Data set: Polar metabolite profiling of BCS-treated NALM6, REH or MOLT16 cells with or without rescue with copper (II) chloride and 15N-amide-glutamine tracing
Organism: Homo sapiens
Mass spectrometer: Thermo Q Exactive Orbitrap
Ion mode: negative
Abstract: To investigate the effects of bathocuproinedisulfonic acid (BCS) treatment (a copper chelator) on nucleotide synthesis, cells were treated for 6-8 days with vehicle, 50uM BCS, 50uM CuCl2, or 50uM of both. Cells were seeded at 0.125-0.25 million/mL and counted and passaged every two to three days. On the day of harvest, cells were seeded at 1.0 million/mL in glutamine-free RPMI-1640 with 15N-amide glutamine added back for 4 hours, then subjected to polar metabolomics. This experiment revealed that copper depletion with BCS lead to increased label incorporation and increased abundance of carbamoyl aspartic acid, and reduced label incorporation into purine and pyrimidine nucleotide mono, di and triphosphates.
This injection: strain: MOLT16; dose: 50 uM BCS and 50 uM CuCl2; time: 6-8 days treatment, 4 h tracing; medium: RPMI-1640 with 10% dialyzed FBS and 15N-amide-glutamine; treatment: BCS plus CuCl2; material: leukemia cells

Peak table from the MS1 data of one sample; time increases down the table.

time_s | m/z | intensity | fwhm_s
1132 | 163.016 | 2.5e5 | 6
1132 | 825.395 | 2.2e5 | 6
1132 | 878.210 | 2.1e5 | 9
1133 | 162.954 | 4.8e5 | 7
1133 | 200.959 | 2.1e5 | 12
1133 | 91.639 | 1.5e5 | 7
1135 | 803.071 | 2.3e5 | 9
1136 | 163.016 | 5.1e5 | 7
1136 | 122.964 | 3.7e5 | 12
1136 | 122.974 | 3.3e5 | 14
1136 | 99.009 | 2.9e5 | 7
1136 | 101.990 | 2.8e5 | 14
1136 | 229.021 | 2.6e5 | 9
1136 | 91.638 | 2.6e5 | 26
1136 | 838.726 | 2.6e5 | 10
1136 | 115.078 | 1.8e5 | 58
1136 | 527.832 | 1.4e5 | 12
1138 | 162.967 | 6.4e5 | 9
1138 | 188.950 | 3.4e5 | 12
1138 | 122.973 | 2.4e5 | 12
1138 | 123.005 | 2.2e5 | 7
1138 | 189.009 | 1.8e5 | 9
1138 | 356.886 | 1.8e5 | 8
1139 | 162.968 | 9.7e5 | 35
1139 | 162.954 | 9.2e5 | 12
1139 | 286.891 | 7.8e5 | 27
1139 | 228.948 | 3.8e5 | 10
1139 | 243.980 | 3.2e5 | 23
1139 | 79.865 | 2.4e5 | 13
1139 | 103.414 | 2.2e5 | 9
1139 | 70.313 | 1.8e5 | 9
1139 | 331.894 | 1.6e5 | 12
1139 | 505.835 | 1.6e5 | 6
1141 | 162.906 | 6.3e5 | 13
1141 | 188.932 | 4.6e5 | 6
1141 | 294.890 | 4.5e5 | 25
1141 | 931.192 | 3.7e5 | 20
1141 | 244.964 | 3.1e5 | 4
1141 | 648.119 | 3.1e5 | 12
1141 | 481.888 | 2.9e5 | 16
1141 | 122.933 | 2.8e5 | 25
1141 | 931.025 | 2.4e5 | 7
1141 | 375.870 | 2.3e5 | 16
1141 | 76.200 | 1.8e5 | 12
1141 | 489.854 | 1.8e5 | 22
1141 | 230.948 | 1.5e5 | 7
1142 | 82.975 | 1.6e6 | 12
1142 | 683.440 | 9.0e5 | 18
1142 | 970.683 | 8.9e5 | 25
1142 | 269.928 | 8.9e5 | 30
1142 | 334.914 | 6.4e5 | 24
1142 | 164.979 | 5.6e5 | 38
1142 | 352.863 | 5.4e5 | 30
1142 | 228.842 | 5.2e5 | 7
1142 | 898.206 | 4.7e5 | 22
1142 | 522.864 | 4.2e5 | 21
1142 | 116.964 | 3.4e5 | 30
1142 | 95.980 | 3.4e5 | 104
1142 | 349.390 | 3.3e5 | 12
1142 | 683.775 | 3.2e5 | 16
1142 | 334.736 | 3.0e5 | 9
1142 | 294.772 | 2.8e5 | 10
1142 | 99.008 | 2.8e5 | 12
1142 | 400.658 | 2.7e5 | 5
1142 | 586.819 | 2.1e5 | 6
1142 | 227.924 | 1.5e5 | 4
1142 | 294.926 | 1.5e5 | 25
1143 | 400.890 | 5.3e5 | 17
1144 | 203.987 | 2.0e6 | 33
1144 | 228.921 | 1.1e6 | 29
1144 | 162.955 | 1.0e6 | 13
1144 | 792.242 | 7.5e5 | 22
1144 | 362.892 | 5.9e5 | 26
1144 | 560.818 | 5.5e5 | 19
1144 | 315.402 | 4.4e5 | 11
1144 | 951.189 | 3.0e5 | 9
1144 | 150.964 | 3.0e5 | 30
1144 | 387.879 | 2.6e5 | 7
1144 | 803.404 | 2.5e5 | 6
1144 | 759.761 | 2.0e5 | 9
1144 | 83.726 | 1.9e5 | 25
1144 | 484.867 | 1.7e5 | 6
1144 | 334.864 | 1.6e5 | 4
1145 | 402.372 | 2.4e5 | 6
1145 | 652.790 | 2.1e6 | 23
1145 | 270.943 | 2.0e6 | 30
1145 | 368.885 | 1.8e6 | 20
1145 | 613.299 | 1.1e6 | 20
1145 | 864.719 | 1.1e6 | 19
1145 | 719.264 | 9.4e5 | 23
1145 | 696.771 | 7.4e5 | 8
1145 | 580.313 | 7.0e5 | 13
1145 | 772.746 | 6.3e5 | 19
1145 | 91.640 | 6.2e5 | 20
1145 | 185.977 | 5.8e5 | 28
1145 | 932.695 | 5.5e5 | 13
1145 | 124.003 | 4.3e5 | 19
1145 | 866.719 | 4.3e5 | 14
1145 | 375.923 | 4.2e5 | 27
1145 | 454.352 | 3.7e5 | 21
1145 | 79.865 | 3.4e5 | 9
1145 | 335.398 | 2.9e5 | 12
1145 | 73.978 | 2.5e5 | 6
1145 | 73.728 | 2.0e5 | 26
1145 | 354.893 | 1.9e5 | 4
1145 | 85.752 | 1.6e5 | 10
1145 | 368.069 | 1.4e5 | 6
1146 | 526.829 | 1.9e6 | 20
1146 | 458.828 | 2.7e5 | 23
1146 | 401.080 | 2.7e5 | 17
1146 | 400.663 | 2.0e5 | 3
1146 | 449.862 | 1.8e5 | 17
1146 | 673.796 | 1.7e5 | 13
1146 | 908.707 | 2.0e6 | 25
1146 | 82.975 | 1.8e6 | 7
1146 | 272.922 | 1.8e6 | 13
1146 | 754.083 | 1.5e6 | 22
1146 | 295.406 | 1.4e6 | 15
1146 | 484.851 | 1.3e6 | 26
1146 | 802.738 | 1.2e6 | 30
1146 | 480.854 | 1.1e6 | 26
1146 | 633.296 | 1.0e6 | 19
1146 | 686.277 | 1.0e6 | 13
1146 | 983.673 | 9.9e5 | 23
1146 | 666.282 | 9.6e5 | 23
1146 | 739.260 | 9.5e5 | 20
1146 | 156.956 | 7.9e5 | 22
1146 | 180.927 | 7.8e5 | 33
1146 | 482.872 | 7.5e5 | 23
1146 | 508.836 | 6.5e5 | 25
1146 | 895.369 | 5.9e5 | 48
1146 | 878.209 | 5.5e5 | 14
1146 | 944.021 | 5.5e5 | 20
1146 | 165.975 | 4.3e5 | 12
1146 | 420.865 | 3.3e5 | 17
1146 | 527.331 | 3.0e5 | 17
1146 | 468.856 | 3.0e5 | 22
1146 | 620.813 | 2.5e5 | 9
1146 | 100.219 | 2.3e5 | 23
1146 | 498.820 | 2.1e5 | 9
1146 | 70.313 | 2.1e5 | 9
1146 | 199.172 | 2.0e5 | 6
1146 | 662.774 | 1.5e5 | 4
1146 | 441.106 | 1.5e5 | 9
1148 | 310.936 | 1.7e6 | 29
1148 | 560.317 | 8.7e5 | 23
1148 | 277.925 | 8.4e5 | 29
1148 | 296.919 | 7.6e5 | 19
1148 | 400.841 | 7.1e5 | 24
1148 | 246.899 | 6.9e5 | 32
1148 | 392.855 | 4.5e5 | 22
1148 | 288.888 | 2.8e5 | 26
1148 | 692.783 | 2.6e5 | 22
1148 | 268.910 | 1.5e5 | 30
1148 | 400.826 | 1.5e5 | 16
1148 | 844.722 | 2.4e6 | 26
1148 | 897.705 | 1.6e6 | 23
1148 | 442.866 | 1.3e6 | 22
1148 | 732.092 | 1.1e6 | 17
1148 | 758.754 | 1.1e6 | 27
1148 | 838.057 | 1.1e6 | 33
1148 | 256.927 | 8.4e5 | 30
1148 | 171.962 | 6.8e5 | 35
1148 | 123.972 | 6.1e5 | 35
1148 | 294.887 | 6.1e5 | 26
1148 | 188.932 | 5.4e5 | 10
1148 | 343.897 | 4.5e5 | 28
1148 | 82.973 | 4.2e5 | 17
1148 | 378.887 | 4.0e5 | 17
1148 | 225.970 | 3.0e5 | 14
1148 | 248.896 | 3.0e5 | 15
1148 | 146.988 | 2.2e5 | 17
1148 | 646.788 | 2.0e5 | 6
1148 | 601.807 | 1.7e5 | 6
1148 | 336.891 | 1.6e5 | 9
1149 | 588.836 | 3.0e5 | 17
1149 | 204.972 | 2.2e6 | 33
1149 | 309.951 | 2.1e6 | 29
1149 | 296.908 | 1.6e6 | 27
1149 | 416.900 | 1.1e6 | 25
1149 | 772.245 | 1.0e6 | 19
1149 | 789.404 | 1.0e6 | 39
1149 | 228.923 | 7.7e5 | 18
1149 | 760.754 | 5.7e5 | 10
1149 | 845.224 | 5.5e5 | 16
1149 | 402.884 | 4.8e5 | 22
1149 | 334.731 | 2.9e5 | 10
1149 | 394.852 | 2.4e5 | 20
1149 | 372.894 | 2.4e5 | 39
1149 | 294.882 | 2.3e5 | 23
1149 | 76.200 | 2.0e5 | 7
1149 | 454.853 | 1.9e5 | 19
1149 | 82.087 | 1.8e5 | 7
1149 | 540.821 | 1.8e5 | 14
1149 | 667.284 | 1.7e5 | 17
1150 | 507.836 | 1.4e6 | 23
1150 | 547.829 | 7.9e5 | 25
1150 | 440.893 | 1.9e5 | 26
1151 | 441.864 | 2.1e6 | 26
1151 | 877.708 | 2.0e6 | 25
1151 | 376.907 | 1.5e6 | 26
1151 | 931.694 | 1.1e6 | 22
1151 | 767.414 | 1.0e6 | 30
1151 | 190.956 | 7.9e5 | 35
1151 | 825.228 | 6.2e5 | 17
1151 | 754.418 | 4.5e5 | 10
1151 | 228.917 | 4.4e5 | 12
1151 | 838.392 | 3.9e5 | 19
1151 | 789.739 | 3.5e5 | 7
1151 | 803.070 | 2.9e5 | 10
1151 | 188.871 | 2.6e5 | 35
1151 | 384.876 | 1.9e5 | 7
1151 | 590.816 | 1.9e5 | 20
1151 | 388.888 | 1.8e5 | 9
1151 | 684.109 | 1.7e5 | 13
1151 | 527.831 | 1.7e5 | 10
1152 | 613.801 | 1.7e6 | 24
1152 | 270.929 | 7.7e5 | 25
1152 | 400.833 | 2.6e5 | 25
1152 | 230.937 | 2.2e6 | 29
1152 | 162.955 | 1.1e6 | 19
1152 | 228.942 | 8.8e5 | 22
1152 | 134.975 | 7.3e5 | 35
1152 | 873.379 | 6.9e5 | 47
1152 | 228.839 | 4.8e5 | 17
1152 | 294.918 | 4.6e5 | 23
1152 | 237.933 | 4.6e5 | 29
1152 | 103.414 | 2.8e5 | 12
1152 | 408.884 | 2.7e5 | 14
1152 | 294.767 | 2.5e5 | 12
1152 | 400.652 | 2.4e5 | 12
1152 | 719.096 | 2.3e5 | 10
1152 | 478.858 | 2.1e5 | 6
1152 | 364.880 | 1.8e5 | 13
1152 | 852.719 | 1.7e5 | 9
1153 | 266.930 | 2.7e5 | 25
1154 | 82.975 | 1.6e6 | 15
1154 | 860.047 | 1.1e6 | 33
1154 | 950.687 | 9.9e5 | 25
1154 | 792.743 | 4.6e5 | 9
1154 | 860.382 | 4.0e5 | 23
1154 | 931.025 | 3.3e5 | 4
1154 | 354.860 | 2.4e5 | 6
1154 | 661.450 | 1.6e5 | 28
1155 | 228.944 | 9.9e5 | 31
1155 | 124.973 | 5.0e5 | 36
1155 | 127.005 | 2.7e5 | 20
1155 | 246.943 | 2.4e5 | 7
1155 | 865.724 | 1.7e5 | 7
1155 | 331.894 | 1.7e5 | 7
1157 | 163.995 | 4.7e5 | 33
1157 | 122.964 | 4.0e5 | 9
1157 | 188.957 | 3.0e5 | 26
1157 | 162.950 | 2.2e5 | 6
1157 | 228.914 | 2.0e5 | 10
1157 | 146.988 | 1.8e5 | 10
1157 | 359.892 | 1.5e5 | 5
1158 | 315.903 | 1.7e5 | 19
1158 | 162.955 | 7.8e5 | 10
1158 | 966.012 | 4.3e5 | 25
1158 | 99.009 | 3.8e5 | 7
1158 | 979.343 | 3.3e5 | 20
1158 | 306.922 | 2.9e5 | 29
1158 | 122.933 | 2.4e5 | 16
1158 | 293.920 | 2.0e5 | 3
1158 | 294.771 | 1.9e5 | 9
1158 | 825.395 | 1.9e5 | 18
1158 | 334.736 | 1.8e5 | 7
1158 | 673.796 | 1.5e5 | 6
1158 | 984.173 | 1.4e5 | 10
1159 | 789.739 | 4.2e5 | 10
1159 | 825.061 | 3.6e5 | 31
1159 | 803.070 | 2.5e5 | 10
1159 | 228.948 | 2.5e5 | 9
1159 | 878.710 | 1.7e5 | 6
1159 | 228.951 | 1.6e5 | 7
1161 | 246.930 | 1.4e5 | 25
1161 | 228.841 | 3.1e5 | 6
1161 | 220.920 | 1.7e5 | 7
1162 | 438.866 | 1.7e5 | 31
1162 | 229.022 | 2.9e5 | 7
1162 | 122.965 | 2.9e5 | 9
1162 | 188.933 | 2.6e5 | 7
1162 | 951.187 | 1.4e5 | 12
1164 | 754.418 | 2.6e5 | 10
1164 | 878.210 | 2.1e5 | 13
1164 | 873.712 | 2.0e5 | 15
1164 | 707.770 | 2.0e5 | 6
1164 | 966.682 | 1.5e5 | 6
1165 | 860.382 | 3.3e5 | 15
1165 | 122.975 | 2.4e5 | 7
1165 | 931.193 | 1.8e5 | 10
1165 | 768.083 | 1.4e5 | 9
1167 | 944.021 | 3.9e5 | 21
1167 | 124.003 | 3.1e5 | 6
1167 | 896.038 | 2.0e5 | 9
1167 | 803.404 | 1.6e5 | 12
1168 | 838.391 | 2.6e5 | 12
1168 | 122.974 | 2.5e5 | 13
1170 | 200.959 | 1.9e5 | 32
1170 | 838.725 | 1.9e5 | 7
1173 | 984.673 | 1.6e5 | 9
1173 | 845.726 | 1.4e5 | 9
1174 | 878.707 | 1.9e5 | 15
1177 | 905.693 | 1.8e5 | 10
1177 | 180.960 | 1.4e5 | 28
1179 | 726.749 | 3.7e5 | 9
1179 | 746.745 | 3.0e5 | 9
1179 | 852.711 | 2.7e5 | 10
1179 | 843.382 | 2.2e5 | 6
1179 | 900.694 | 1.9e5 | 10
1179 | 958.674 | 1.8e5 | 9
1179 | 830.051 | 1.7e5 | 9
1179 | 938.677 | 1.6e5 | 9
1179 | 865.373 | 1.5e5 | 10
1180 | 693.763 | 3.6e5 | 8
1180 | 673.767 | 4.2e5 | 9
1180 | 640.781 | 3.8e5 | 10
1180 | 620.785 | 3.8e5 | 9
1180 | 946.665 | 3.1e5 | 9
1180 | 779.731 | 2.5e5 | 12
1180 | 799.727 | 2.5e5 | 10
1180 | 832.713 | 2.2e5 | 10
1180 | 587.799 | 2.2e5 | 10
1181 | 567.802 | 2.4e5 | 9
1182 | 408.856 | 7.3e5 | 11
1182 | 628.772 | 6.0e5 | 8
1182 | 375.870 | 5.0e5 | 11
1182 | 840.700 | 4.5e5 | 11
1182 | 734.736 | 4.0e5 | 9
1182 | 648.768 | 2.4e5 | 8
1182 | 754.732 | 2.1e5 | 6
1182 | 701.750 | 2.1e5 | 8
1182 | 595.786 | 1.6e5 | 8
1182 | 787.718 | 1.5e5 | 9
1183 | 355.874 | 4.9e5 | 11
1183 | 681.754 | 2.4e5 | 8
1183 | 456.835 | 8.4e5 | 11
1183 | 562.800 | 3.2e5 | 11
1183 | 962.639 | 2.1e5 | 8
1183 | 689.741 | 1.6e5 | 7
1183 | 709.737 | 1.6e5 | 8
1183 | 762.719 | 1.5e5 | 6
1184 | 522.807 | 5.1e5 | 11
1184 | 383.857 | 2.1e5 | 9
1184 | 656.755 | 1.6e5 | 6
1185 | 416.843 | 1.7e6 | 11
1185 | 856.674 | 3.1e5 | 9
1185 | 363.861 | 2.9e5 | 8
1185 | 750.710 | 2.2e5 | 9
1185 | 742.722 | 1.9e5 | 8
1185 | 603.773 | 1.5e5 | 6
1185 | 284.899 | 1.5e5 | 14
1186 | 310.878 | 1.9e6 | 14
1186 | 350.871 | 1.5e6 | 14
1186 | 636.759 | 2.0e5 | 6
1186 | 664.742 | 1.5e5 | 6
1186 | 611.760 | 1.4e5 | 6
1186 | 472.809 | 5.4e5 | 11
1186 | 644.746 | 3.5e5 | 8
1186 | 99.009 | 3.1e5 | 8
1186 | 424.830 | 3.0e5 | 8
1186 | 578.774 | 2.3e5 | 9
1186 | 872.649 | 1.8e5 | 9
1187 | 538.781 | 3.7e5 | 9
1188 | 432.817 | 1.1e6 | 12
1188 | 660.720 | 2.7e5 | 8
1188 | 766.684 | 2.1e5 | 8
1188 | 371.847 | 1.8e5 | 8
1189 | 594.748 | 1.6e5 | 11
1191 | 676.694 | 1.9e5 | 9
